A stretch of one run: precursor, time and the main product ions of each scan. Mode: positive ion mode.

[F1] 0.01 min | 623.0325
287.9473; 5,
289.9429; 11,
331.9536; 13,
351.9558; 8,
353.9534; 6,
393.9692; 24,
395.9667; 5,
413.9771; 18,
415.9714; 17,
416.9606; 5,
455.9865; 25,
457.9823; 5,
475.9956; 22,
477.9899; 40,
540.0057; 100,
541.0104; 14,
558.0157; 31,
623.0312; 90

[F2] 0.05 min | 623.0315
289.9422; 7,
291.9346; 4,
331.9497; 9,
351.9588; 8,
373.9665; 5,
393.9684; 22,
413.9739; 13,
415.9742; 12,
455.9870; 18,
457.9798; 5,
475.9945; 21,
477.9914; 33,
478.9832; 5,
539.8962; 5,
540.0064; 100,
541.0113; 12,
558.0192; 31,
623.0293; 94

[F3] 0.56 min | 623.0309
125.9916; 6,
287.9484; 5,
289.9444; 6,
329.9582; 6,
331.9516; 10,
351.9587; 12,
393.9706; 27,
413.9758; 17,
415.9724; 15,
455.9909; 25,
457.9826; 9,
475.9928; 24,
477.9887; 42,
478.9854; 7,
540.0055; 100,
541.0103; 14,
558.0181; 36,
623.0304; 90

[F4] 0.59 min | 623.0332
287.9483; 6,
289.9411; 7,
331.9516; 14,
351.9587; 11,
353.9531; 6,
393.9700; 23,
395.9624; 6,
413.9764; 14,
415.9717; 15,
455.9868; 23,
457.9781; 8,
475.9916; 25,
477.9890; 46,
478.9839; 6,
540.0053; 100,
541.0051; 13,
558.0168; 39,
623.0334; 96

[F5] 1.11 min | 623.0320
287.9467; 6,
289.9411; 9,
329.9613; 6,
331.9520; 11,
351.9557; 9,
373.9669; 5,
393.9702; 28,
413.9759; 19,
415.9734; 16,
455.9865; 23,
457.9840; 7,
475.9916; 24,
477.9877; 43,
478.9949; 5,
540.0051; 100,
541.0095; 13,
558.0182; 39,
623.0312; 93

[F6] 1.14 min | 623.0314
289.9445; 8,
290.9288; 6,
329.9516; 6,
331.9552; 17,
351.9585; 11,
353.9577; 7,
393.9681; 27,
413.9778; 19,
415.9725; 17,
455.9886; 24,
457.9837; 9,
475.9942; 27,
477.9882; 45,
478.9892; 6,
540.0061; 100,
541.0107; 13,
558.0163; 43,
623.0319; 91

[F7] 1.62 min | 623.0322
269.9355; 5,
289.9441; 9,
331.9503; 13,
351.9572; 9,
353.9585; 5,
393.9698; 26,
413.9771; 15,
415.9727; 19,
455.9879; 21,
457.9866; 7,
475.9891; 27,
477.9900; 38,
478.9885; 5,
540.0052; 100,
541.0063; 9,
558.0160; 33,
559.0233; 5,
623.0334; 89

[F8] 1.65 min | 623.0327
269.9355; 5,
289.9442; 7,
331.9541; 13,
351.9603; 9,
353.9507; 5,
393.9694; 19,
413.9757; 14,
415.9693; 14,
455.9889; 19,
457.9769; 5,
475.9953; 25,
477.9894; 39,
478.9871; 5,
540.0052; 100,
541.0094; 11,
558.0172; 37,
559.0207; 5,
623.0323; 85

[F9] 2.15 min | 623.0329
287.9449; 6,
289.9413; 7,
291.9362; 6,
329.9589; 6,
331.9532; 14,
351.9592; 12,
393.9711; 23,
395.9675; 5,
413.9760; 18,
415.9723; 14,
455.9883; 22,
457.9843; 7,
475.9935; 20,
477.9875; 42,
540.0068; 100,
541.0066; 11,
558.0177; 36,
623.0317; 91

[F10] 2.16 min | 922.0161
432.0065; 2,
677.9929; 3,
922.0122; 100

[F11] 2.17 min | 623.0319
289.9450; 7,
291.9391; 6,
331.9542; 11,
333.9513; 6,
351.9604; 11,
353.9552; 5,
393.9699; 21,
413.9767; 19,
415.9700; 14,
455.9858; 22,
457.9810; 7,
475.9946; 23,
477.9891; 39,
478.9803; 6,
540.0075; 100,
541.0126; 9,
558.0181; 35,
623.0329; 91

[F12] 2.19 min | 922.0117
534.0724; 2,
677.9808; 4,
790.0232; 2,
922.0190; 100

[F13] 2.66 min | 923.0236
279.0961; 7,
301.0714; 100,
302.0356; 3,
302.0693; 14,
303.0701; 6,
923.0250; 15

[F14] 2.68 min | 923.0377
226.0253; 4,
279.0962; 4,
301.0722; 100,
302.0766; 18,
303.0551; 7

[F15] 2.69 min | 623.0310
125.9890; 5,
269.9366; 6,
289.9397; 6,
291.9360; 5,
331.9545; 12,
351.9532; 9,
393.9686; 22,
413.9716; 16,
415.9682; 13,
455.9874; 22,
457.9844; 9,
475.9922; 22,
477.9888; 44,
540.0062; 100,
541.0060; 12,
558.0150; 37,
559.0194; 5,
623.0314; 84

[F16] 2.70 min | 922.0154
146.0646; 3,
226.0212; 4,
301.0168; 3,
301.0698; 63,
302.0387; 2,
302.0728; 14,
303.0615; 5,
319.0711; 3,
509.0459; 3,
577.6547; 3,
644.0251; 2,
785.0225; 2,
789.9546; 6,
922.0097; 100

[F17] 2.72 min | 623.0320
289.9436; 6,
290.9289; 5,
329.9612; 5,
331.9534; 13,
351.9573; 11,
393.9695; 27,
395.9654; 5,
413.9796; 15,
415.9716; 15,
455.9873; 20,
457.9789; 6,
475.9953; 25,
477.9895; 33,
478.9842; 6,
540.0046; 100,
541.0002; 11,
558.0191; 29,
623.0314; 82

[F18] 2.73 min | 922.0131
301.0337; 5,
301.0697; 23,
302.0692; 2,
323.0398; 3,
421.2466; 2,
622.0354; 4,
789.9854; 3,
922.0144; 100

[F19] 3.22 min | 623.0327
269.9383; 5,
289.9424; 7,
291.9413; 6,
331.9550; 12,
351.9585; 9,
353.9536; 5,
373.9656; 5,
393.9705; 24,
413.9751; 16,
415.9742; 15,
455.9843; 17,
457.9856; 8,
475.9950; 23,
477.9870; 38,
540.0052; 99,
541.0051; 10,
558.0151; 33,
623.0317; 100

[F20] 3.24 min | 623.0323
289.9402; 6,
291.9284; 4,
331.9520; 11,
351.9633; 8,
393.9680; 24,
395.9609; 6,
413.9783; 18,
415.9677; 13,
455.9871; 21,
457.9796; 6,
475.9937; 25,
477.9902; 42,
478.9868; 7,
540.0056; 99,
541.0082; 13,
558.0190; 32,
559.0205; 5,
623.0331; 100

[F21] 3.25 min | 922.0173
301.1360; 3,
791.0500; 3,
922.0188; 100

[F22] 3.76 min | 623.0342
287.9500; 6,
289.9441; 7,
331.9520; 13,
351.9554; 9,
353.9543; 5,
393.9714; 19,
395.9684; 5,
413.9765; 14,
415.9730; 13,
455.9870; 17,
457.9845; 6,
475.9928; 20,
477.9909; 35,
478.9814; 6,
540.0079; 100,
541.0108; 14,
558.0185; 32,
623.0311; 90

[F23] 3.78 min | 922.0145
442.3105; 3,
538.4282; 3,
789.9974; 3,
807.6678; 3,
922.0151; 100

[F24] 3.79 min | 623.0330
289.9438; 5,
291.9359; 4,
331.9536; 11,
351.9582; 8,
373.9627; 5,
393.9705; 25,
395.9651; 4,
413.9769; 13,
415.9723; 11,
455.9904; 19,
457.9771; 5,
475.9923; 18,
477.9885; 40,
540.0061; 100,
541.0076; 11,
558.0217; 32,
559.0142; 5,
623.0291; 84

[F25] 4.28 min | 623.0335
269.9362; 6,
289.9414; 6,
331.9530; 14,
333.9475; 5,
351.9593; 9,
393.9716; 21,
395.9673; 6,
413.9767; 13,
415.9695; 15,
455.9812; 17,
457.9826; 7,
475.9918; 21,
477.9875; 45,
478.9899; 6,
540.0063; 98,
541.0009; 13,
558.0179; 38,
623.0327; 100

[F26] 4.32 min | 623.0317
287.9480; 5,
289.9396; 5,
331.9550; 12,
351.9598; 10,
353.9548; 6,
393.9690; 23,
413.9781; 15,
415.9727; 17,
455.9898; 19,
457.9835; 9,
475.9972; 24,
477.9905; 46,
478.9873; 5,
540.0062; 92,
541.0107; 10,
558.0168; 31,
559.0203; 5,
623.0311; 100

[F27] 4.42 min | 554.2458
163.9673; 5,
181.9536; 1,
199.9852; 6,
218.0018; 2,
504.2710; 1,
508.2441; 2,
509.2512; 1,
518.1257; 2,
518.1608; 3,
518.2118; 5,
536.1529; 2,
536.2190; 14,
537.1484; 2,
537.2320; 7,
538.2401; 4,
539.2612; 1,
554.2431; 100

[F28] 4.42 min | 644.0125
218.0016; 5,
252.1517; 5,
339.2114; 6,
527.2830; 6,
530.2184; 5,
536.2441; 9,
537.2285; 8,
554.1137; 7,
554.1592; 8,
554.2488; 100,
555.2438; 18,
556.2752; 6,
572.2354; 17,
573.2664; 9,
644.0035; 8

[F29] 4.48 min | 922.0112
255.2085; 4,
263.9277; 3,
480.2814; 4,
565.9761; 3,
922.0219; 100

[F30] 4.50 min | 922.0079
301.1564; 7,
318.1931; 3,
328.1820; 4,
389.8286; 3,
684.1826; 4,
789.9759; 4,
922.0123; 100

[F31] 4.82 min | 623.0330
269.9378; 7,
289.9457; 7,
290.9265; 6,
331.9544; 11,
349.9678; 6,
351.9579; 6,
373.9668; 7,
393.9658; 22,
413.9789; 17,
415.9691; 17,
455.9910; 20,
457.9785; 10,
475.9955; 24,
477.9875; 41,
540.0062; 100,
541.0089; 13,
558.0173; 34,
623.0319; 97

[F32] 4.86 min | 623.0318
269.9371; 6,
289.9437; 8,
331.9436; 8,
333.9415; 5,
351.9572; 10,
353.9550; 6,
393.9696; 24,
413.9753; 18,
415.9722; 18,
455.9858; 21,
457.9864; 6,
475.9950; 22,
477.9892; 40,
478.9846; 6,
540.0046; 100,
541.0054; 13,
558.0156; 31,
623.0323; 92

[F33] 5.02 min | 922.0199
327.2427; 4,
486.6613; 4,
922.0144; 100

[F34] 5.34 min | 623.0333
269.9398; 8,
331.9539; 18,
351.9607; 10,
352.9465; 7,
353.9559; 8,
391.9757; 7,
393.9717; 24,
413.9710; 14,
415.9726; 15,
455.9854; 19,
457.9865; 9,
475.9923; 23,
477.9894; 43,
478.9848; 7,
540.0049; 100,
541.0046; 16,
558.0153; 35,
623.0319; 89

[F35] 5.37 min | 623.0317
269.9333; 7,
287.9528; 6,
289.9446; 8,
331.9550; 11,
351.9600; 13,
391.9732; 6,
393.9713; 25,
413.9770; 19,
415.9751; 16,
455.9869; 27,
457.9831; 7,
475.9916; 28,
477.9902; 44,
478.9885; 6,
540.0066; 100,
541.0103; 17,
558.0189; 40,
623.0328; 86

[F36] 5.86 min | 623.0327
269.9396; 7,
289.9458; 9,
329.9541; 6,
331.9536; 17,
333.9445; 7,
351.9594; 11,
393.9714; 28,
413.9730; 18,
415.9738; 15,
455.9878; 17,
457.9844; 6,
475.9935; 21,
477.9220; 7,
477.9889; 39,
540.0061; 100,
541.0056; 10,
558.0209; 31,
623.0336; 91

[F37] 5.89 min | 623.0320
329.9580; 7,
331.9475; 13,
333.9416; 7,
351.9617; 10,
353.9608; 7,
373.9578; 7,
393.9725; 25,
395.9605; 8,
413.9677; 13,
415.9756; 23,
455.9872; 24,
457.9816; 10,
475.9946; 24,
477.9918; 47,
540.0053; 100,
541.0095; 17,
558.0105; 30,
623.0330; 85

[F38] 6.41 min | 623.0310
269.9310; 8,
289.9434; 9,
290.9303; 9,
331.9529; 18,
333.9456; 8,
351.9542; 11,
352.9470; 8,
393.9685; 22,
413.9673; 12,
415.9749; 19,
455.9865; 22,
475.9890; 19,
477.9898; 41,
539.9283; 12,
540.0067; 100,
541.0150; 12,
558.0204; 40,
623.0339; 89

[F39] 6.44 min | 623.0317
269.9353; 7,
287.9400; 7,
289.9455; 12,
291.9363; 9,
331.9535; 20,
351.9558; 9,
373.9671; 8,
393.9685; 22,
413.9770; 21,
415.9736; 24,
455.9878; 20,
457.9785; 9,
475.9922; 25,
477.9893; 44,
540.0073; 100,
540.9962; 17,
558.0192; 37,
623.0338; 90

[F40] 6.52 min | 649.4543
155.0192; 4,
216.8831; 4,
310.9310; 4,
649.4517; 100

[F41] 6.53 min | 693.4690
111.1225; 5,
134.9920; 5,
360.7891; 4,
404.9875; 4,
410.9111; 4,
479.1547; 4,
502.9537; 5,
512.3164; 4,
693.4771; 100

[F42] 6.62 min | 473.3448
430.9148; 5,
473.3412; 100

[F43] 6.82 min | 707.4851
125.0010; 6,
135.0024; 3,
184.0721; 96,
185.0746; 17,
186.0594; 4,
644.0104; 3,
707.4915; 100

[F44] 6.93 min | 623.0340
204.9746; 7,
287.9501; 7,
289.9459; 8,
331.9538; 12,
349.9642; 6,
351.9541; 8,
393.9684; 14,
413.9787; 18,
415.9731; 19,
455.9827; 19,
457.9775; 8,
475.9941; 31,
477.9872; 42,
540.0057; 100,
541.0103; 13,
558.0183; 41,
620.4446; 8,
623.0344; 88

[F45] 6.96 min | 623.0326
204.9738; 7,
289.9380; 9,
331.9557; 11,
333.9446; 7,
351.9543; 7,
373.9632; 6,
393.9692; 25,
395.9560; 8,
413.9743; 20,
415.9717; 13,
455.9803; 18,
457.9738; 6,
475.9845; 24,
477.9898; 37,
540.0045; 100,
541.0086; 12,
558.0127; 30,
623.0324; 78

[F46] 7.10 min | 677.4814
134.9847; 4,
168.0622; 5,
175.0209; 3,
184.0536; 4,
184.0781; 8,
200.9537; 10,
216.9266; 4,
226.9490; 4,
338.2261; 4,
349.0495; 3,
677.4791; 100

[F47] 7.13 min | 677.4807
175.0220; 3,
184.0794; 4,
200.9548; 20,
349.0546; 6,
677.4726; 100

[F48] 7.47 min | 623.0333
248.9761; 7,
289.9401; 7,
292.9258; 8,
331.9529; 18,
351.9627; 8,
393.9701; 36,
395.9778; 7,
413.9776; 17,
415.9668; 15,
455.9881; 26,
457.9866; 8,
475.9947; 22,
477.9911; 31,
539.8741; 7,
540.0068; 100,
540.9975; 14,
558.0128; 32,
623.0283; 86

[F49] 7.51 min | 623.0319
287.9435; 10,
289.9357; 9,
331.9502; 15,
351.9613; 18,
353.9494; 14,
373.9559; 8,
393.9689; 22,
413.9743; 17,
415.9552; 14,
455.9954; 14,
475.9950; 21,
477.9843; 46,
539.9260; 11,
540.0074; 100,
541.0154; 13,
558.0221; 31,
559.0252; 8,
623.0305; 91

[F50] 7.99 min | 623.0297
125.9924; 12,
287.9496; 9,
289.9398; 19,
329.9596; 10,
331.9565; 17,
333.9502; 9,
351.9564; 20,
353.9578; 10,
393.9665; 24,
413.9760; 27,
415.9766; 13,
455.9875; 35,
475.9981; 49,
477.9846; 71,
540.0072; 100,
541.0119; 11,
558.0202; 42,
623.0350; 95

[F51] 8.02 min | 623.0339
289.9382; 9,
291.9387; 7,
331.9581; 14,
349.9560; 11,
351.9531; 12,
393.9643; 21,
395.9619; 8,
413.9755; 11,
414.9709; 9,
415.9732; 17,
455.9837; 15,
457.9797; 8,
475.9917; 22,
477.9907; 43,
540.0021; 100,
541.0004; 14,
558.0140; 32,
623.0308; 85

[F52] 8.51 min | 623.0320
158.9649; 13,
200.9538; 12,
216.9250; 9,
226.9517; 12,
329.9529; 9,
331.9465; 13,
351.9633; 11,
393.9691; 35,
415.9844; 15,
455.9890; 32,
475.9904; 27,
477.9892; 41,
539.9371; 15,
540.0059; 100,
541.0170; 12,
557.9708; 18,
558.0193; 42,
623.0330; 62

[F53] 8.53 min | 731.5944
158.9627; 7,
184.0712; 100,
184.8911; 6,
200.9564; 10,
218.9089; 5,
226.9454; 10,
227.9538; 5,
257.2480; 5,
320.8611; 8,
327.2285; 4,
336.9353; 6,
394.8724; 5,
462.8714; 6

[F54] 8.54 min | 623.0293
200.9472; 12,
216.9252; 11,
247.9273; 13,
289.9376; 11,
331.9564; 27,
353.9604; 11,
393.9636; 28,
395.9730; 11,
411.9783; 11,
413.9796; 21,
415.9674; 18,
455.9808; 26,
475.9930; 33,
477.9863; 43,
540.0026; 100,
541.0115; 17,
558.0171; 50,
623.0287; 97

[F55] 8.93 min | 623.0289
158.9625; 43,
200.9518; 22,
216.9209; 39,
226.9512; 47,
289.9433; 22,
351.9609; 26,
352.9027; 21,
393.9743; 35,
413.9766; 22,
415.9718; 40,
455.9886; 25,
475.9966; 34,
477.9885; 35,
539.9437; 28,
540.0107; 100,
540.9990; 22,
558.0125; 48,
623.0380; 98

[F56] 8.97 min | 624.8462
158.9599; 5,
200.9434; 5,
216.9165; 10,
218.9136; 4,
226.9457; 12,
331.9534; 4,
393.9797; 4,
413.9718; 4,
475.9877; 4,
477.9553; 6,
539.9998; 15,
557.9897; 4,
621.8908; 6,
622.0286; 100,
623.0330; 15

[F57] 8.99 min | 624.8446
158.9634; 11,
200.9491; 7,
216.9203; 10,
218.9184; 5,
226.9468; 14,
311.9536; 4,
331.8921; 4,
331.9588; 5,
373.9494; 4,
393.9676; 6,
413.9705; 6,
475.9782; 5,
477.9864; 9,
540.0028; 14,
541.0079; 6,
557.9882; 4,
622.0276; 100,
623.0266; 21

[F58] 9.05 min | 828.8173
146.9832; 12,
158.9649; 15,
184.0748; 10,
200.9511; 14,
201.9613; 6,
216.9222; 26,
218.9199; 10,
226.9527; 100,
294.9364; 8,
352.8660; 7,
352.9050; 29,
362.9252; 7,
420.8484; 6,
420.8842; 22,
488.8882; 8,
542.2541; 6,
648.5032; 7,
649.4789; 6

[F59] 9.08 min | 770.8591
135.0000; 5,
158.9588; 27,
166.9277; 5,
184.0758; 5,
200.8876; 4,
200.9521; 13,
216.9247; 9,
226.8735; 4,
226.9488; 100,
232.9177; 6,
244.9828; 6,
294.9401; 6,
336.9080; 5,
362.9312; 6,
365.8915; 4,
430.9112; 6,
431.9208; 5,
498.8994; 5

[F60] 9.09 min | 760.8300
158.9656; 6,
184.0253; 7,
184.0711; 100,
185.0739; 9,
186.0725; 3,
200.9500; 5,
216.9231; 18,
218.9178; 8,
226.9122; 4,
226.9489; 26,
352.8851; 6,
352.9052; 6,
430.9081; 3,
758.5648; 3

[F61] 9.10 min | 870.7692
158.9689; 21,
200.9531; 55,
216.8997; 15,
216.9235; 10,
226.9528; 100,
227.9606; 9,
260.9480; 8,
262.9458; 8,
294.9490; 7,
326.8864; 15,
328.9027; 12,
336.9296; 14,
362.9195; 23,
394.8796; 11,
404.9386; 11,
621.4839; 8,
622.4628; 8,
804.5441; 8

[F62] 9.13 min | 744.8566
135.0103; 5,
144.8831; 5,
158.9688; 9,
200.9516; 100,
201.9549; 6,
216.9178; 13,
218.9113; 17,
226.9508; 17,
243.9371; 5,
249.0728; 5,
268.9390; 6,
270.9431; 5,
270.9760; 7,
336.8566; 5,
336.8966; 15,
336.9225; 26,
404.8276; 5,
472.8968; 5

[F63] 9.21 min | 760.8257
158.9603; 9,
184.0720; 100,
185.0759; 4,
200.9545; 9,
216.9205; 25,
218.9225; 7,
226.9519; 54,
294.9388; 3,
352.9039; 5,
362.9312; 4,
420.8948; 3

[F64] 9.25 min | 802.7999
146.9820; 31,
158.9395; 8,
158.9612; 17,
184.0757; 20,
185.0597; 7,
199.1594; 6,
200.9192; 7,
200.9532; 41,
216.9206; 13,
226.9535; 100,
270.9720; 14,
294.9268; 5,
326.9047; 11,
336.9279; 10,
362.9213; 7,
430.9237; 6,
498.8250; 9,
621.5097; 9

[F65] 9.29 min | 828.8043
158.9666; 15,
200.9477; 25,
216.9237; 42,
218.9219; 24,
226.9505; 100,
227.9571; 11,
243.9406; 10,
270.9916; 7,
284.9091; 13,
326.8866; 6,
352.8365; 8,
352.9024; 22,
362.9227; 13,
420.8866; 10,
422.8655; 7,
488.8484; 8,
542.2600; 7,
649.5179; 6

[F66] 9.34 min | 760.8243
158.9631; 22,
165.1130; 4,
184.0721; 100,
190.9336; 4,
200.9491; 12,
216.8525; 5,
216.9179; 44,
217.9370; 4,
218.9194; 15,
226.9514; 89,
294.9346; 6,
320.8637; 4,
352.8903; 17,
354.8909; 6,
362.9225; 9,
420.8830; 9,
430.8803; 5,
758.5861; 4

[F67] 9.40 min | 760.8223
135.0017; 7,
158.9607; 14,
176.0640; 6,
184.0703; 100,
185.0778; 15,
186.0758; 6,
200.9509; 14,
216.9231; 64,
218.9162; 13,
226.9500; 92,
284.9163; 8,
294.9328; 7,
310.9285; 6,
352.8954; 25,
362.9041; 9,
362.9279; 8,
420.8874; 7,
430.9072; 6

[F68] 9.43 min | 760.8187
158.9415; 5,
158.9643; 15,
184.0723; 93,
200.9514; 7,
216.9228; 56,
218.8945; 5,
218.9215; 11,
226.9497; 100,
227.9579; 5,
243.9926; 4,
244.9832; 5,
286.9039; 4,
294.9246; 7,
352.8954; 18,
354.8964; 10,
362.9152; 9,
362.9527; 4,
420.8814; 6

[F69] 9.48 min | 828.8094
134.9982; 6,
146.9796; 7,
158.9588; 12,
184.0742; 9,
200.9548; 5,
216.8855; 7,
216.9201; 50,
218.9196; 14,
226.9517; 100,
284.8961; 12,
294.9171; 6,
352.8960; 28,
354.8891; 9,
362.9187; 8,
420.8537; 6,
420.8907; 13,
422.8812; 6,
490.8656; 6

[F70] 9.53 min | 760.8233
158.9627; 22,
184.0376; 11,
184.0708; 91,
185.0708; 12,
200.9509; 20,
216.9216; 55,
218.9121; 17,
226.9508; 100,
244.9668; 6,
284.9102; 5,
294.9334; 8,
326.8747; 5,
336.9195; 7,
352.8924; 13,
354.9017; 7,
420.8806; 8,
422.8570; 6,
422.8917; 7

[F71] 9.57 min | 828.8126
146.9862; 5,
158.9597; 12,
200.9509; 9,
216.9203; 41,
218.9210; 11,
226.8841; 7,
226.9509; 100,
284.9226; 9,
294.9414; 7,
336.9306; 12,
342.8763; 5,
352.8593; 5,
352.8991; 17,
354.8851; 8,
362.9197; 10,
420.8733; 9,
488.8749; 5,
490.8500; 5

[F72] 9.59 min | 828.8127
158.9636; 25,
200.9501; 17,
216.9222; 44,
218.9188; 11,
226.9486; 100,
294.9371; 9,
299.0089; 6,
336.9264; 11,
352.7909; 5,
352.8917; 14,
354.8797; 6,
354.8980; 7,
362.9211; 17,
420.8993; 11,
422.8699; 5,
430.8897; 5,
490.8534; 5,
649.5114; 5

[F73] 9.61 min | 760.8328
158.9635; 18,
184.0749; 41,
200.9467; 10,
216.9214; 54,
218.9021; 7,
218.9230; 18,
226.9501; 100,
227.9463; 5,
284.9164; 10,
294.9448; 10,
336.9324; 6,
352.8078; 4,
352.8949; 10,
354.8877; 7,
362.8953; 6,
362.9238; 8,
420.8818; 17,
430.9241; 4

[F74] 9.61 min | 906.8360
158.9673; 15,
200.9478; 7,
216.9261; 7,
218.8994; 4,
226.9143; 12,
226.9506; 100,
294.9399; 12,
357.2108; 3,
362.9238; 40,
363.9195; 5,
370.8908; 4,
378.9168; 5,
430.9097; 16,
566.8519; 3

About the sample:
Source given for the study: animalia
MS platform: maXis
Preparation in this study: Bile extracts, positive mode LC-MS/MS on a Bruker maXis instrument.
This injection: material: bile; method: positive mode LC-MS/MS, maXis
Project: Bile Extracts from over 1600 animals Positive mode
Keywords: Bile Acids, Animals, Bile Salts
